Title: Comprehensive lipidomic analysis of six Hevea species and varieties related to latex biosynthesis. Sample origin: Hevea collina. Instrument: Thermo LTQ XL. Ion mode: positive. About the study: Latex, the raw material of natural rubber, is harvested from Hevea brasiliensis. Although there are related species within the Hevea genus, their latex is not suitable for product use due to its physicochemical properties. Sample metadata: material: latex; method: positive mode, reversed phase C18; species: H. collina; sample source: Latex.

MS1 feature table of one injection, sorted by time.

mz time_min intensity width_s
576.5 17.60 3.3e3 11
695.5 17.60 2.9e3 13
249.1 17.62 2.7e3 11
356.1 17.62 2.3e3 14
690.5 17.63 3.5e3 18
341.1 17.69 5.8e3 40
562.5 17.69 4.1e3 15
742.6 17.76 6.8e3 20
659.5 17.76 6.1e3 20
721.5 17.83 7.3e3 34
716.2 17.83 6.7e3 29
716.5 17.83 5.2e3 29
808.2 17.83 3.9e3 34
225.0 17.83 2.6e3 94
416.0 17.83 2.0e3 35
327.3 17.90 5.3e3 38
813.2 17.90 2.5e3 38
1146.6 17.93 2.6e3 38
487.3 18.03 3.1e3 31
331.2 18.03 3.0e3 46
231.2 18.03 2.2e3 26
595.2 18.06 6.1e3 198
716.2 18.06 5.2e3 17
762.3 18.13 5.3e3 36
249.1 18.13 2.5e3 32
209.1 18.20 6.2e3 19
687.2 18.20 3.5e3 37
998.3 18.21 7.0e3 8
430.1 18.24 2.5e3 16
884.2 18.25 2.8e3 59
537.5 18.27 6.4e3 7
445.1 18.27 5.2e3 92
563.5 18.27 5.1e3 24
643.5 18.27 3.5e3 17
596.2 18.27 2.9e3 16
767.3 18.30 2.5e3 38
808.2 18.31 3.5e3 21
341.1 18.39 5.7e3 21
1000.6 18.39 5.1e3 14
519.2 18.46 5.1e3 115
849.5 18.46 3.6e3 17
503.1 18.53 5.3e3 111
577.5 18.67 6.0e3 20
209.1 18.67 4.2e3 68
813.2 18.73 4.1e3 72
1258.6 18.80 7.4e3 214
349.2 18.80 3.2e3 78
219.2 19.00 4.1e3 113
341.1 19.07 5.8e3 45
223.0 19.07 5.2e3 17
299.1 19.14 6.2e3 182
884.3 19.14 4.2e3 72
519.2 19.14 4.1e3 25
415.1 19.14 3.9e3 137
221.1 19.14 3.9e3 47
639.2 19.21 2.5e3 39
687.2 19.21 2.3e3 39
698.2 19.28 3.4e3 27
767.3 19.28 3.1e3 29
203.2 19.28 2.4e3 43
746.5 19.35 5.1e3 29
519.2 19.35 4.6e3 18
762.3 19.35 3.8e3 47
504.1 19.35 3.5e3 47
1011.5 19.42 4.1e3 27
355.3 19.49 3.2e3 18
808.2 19.52 4.3e3 43
219.2 19.71 5.5e3 40
401.1 19.77 4.6e3 147
341.1 19.84 5.9e3 38
790.4 19.84 5.0e3 83
249.1 19.84 3.0e3 91
225.0 19.97 3.8e3 29
1149.3 20.04 5.5e3 12
1146.5 20.04 3.1e3 29
595.2 20.11 4.9e3 16
365.3 20.11 4.0e3 20
445.1 20.18 3.7e3 57
489.1 20.18 2.2e3 33
728.6 20.24 6.1e3 24
341.1 20.31 7.0e3 33
209.1 20.52 4.9e3 56
598.6 20.73 6.4e3 12
714.6 20.73 4.3e3 47
767.3 20.73 2.8e3 132
719.5 20.79 4.2e3 19
728.6 20.84 3.2e3 51
231.2 20.84 3.1e3 120
712.6 20.84 2.8e3 18
975.3 20.85 3.2e3 14
1260.6 20.85 2.9e3 26
359.0 20.90 6.9e3 385
1031.5 20.90 2.7e3 39
813.2 20.93 6.5e3 11
719.5 20.93 3.2e3 24
223.1 20.96 6.3e3 138
884.3 20.96 5.9e3 71
1080.3 20.96 3.0e3 26
733.5 20.96 2.9e3 20
1051.7 20.96 2.7e3 15
